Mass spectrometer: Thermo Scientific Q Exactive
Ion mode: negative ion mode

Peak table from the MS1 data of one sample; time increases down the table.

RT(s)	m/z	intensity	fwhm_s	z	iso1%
681	180.143	4.1e5	7	1	10
681	240.022	1.2e5	20	-	-
681	236.024	9.6e4	24	-	-
681	441.081	8.0e4	14	-	-
681	541.111	5.1e4	19	-	-
681	314.011	5.0e4	20	-	-
681	356.028	4.7e4	20	-	-
681	468.100	4.2e4	14	-	-
682	238.025	3.8e5	22	-	-
682	405.104	2.0e5	17	1	22
682	361.140	1.5e5	13	1	27
682	276.054	1.1e5	19	-	-
682	399.096	8.1e4	13	-	-
682	216.043	8.0e4	14	-	-
682	278.043	7.9e4	30	-	-
682	443.131	5.3e4	16	-	-
682	211.882	5.0e4	61	-	-
682	481.090	4.2e4	20	-	-
684	119.050	3.1e5	27	-	-
684	93.034	2.5e5	29	-	-
684	322.078	1.7e5	20	-	-
684	459.108	1.0e5	17	1	24
684	580.161	8.6e4	11	1	24
684	360.038	7.5e4	22	-	-
684	586.178	6.5e4	11	-	-
684	193.911	5.6e4	105	-	-
685	338.056	3.6e5	20	-	-
685	140.964	1.3e5	14	-	-
685	181.064	1.1e5	27	-	-
685	216.900	9.5e4	14	-	-
685	435.064	5.0e4	13	-	-
685	213.015	4.9e4	37	-	-
686	344.073	1.2e5	24	-	-
686	399.087	5.0e4	20	-	-
686	229.009	5.0e4	79	-	-
686	404.081	4.7e4	22	-	-
688	180.143	3.5e5	13	1	7
688	278.034	1.5e5	23	-	-
688	219.007	1.1e5	38	-	-
688	202.987	5.8e4	38	-	-
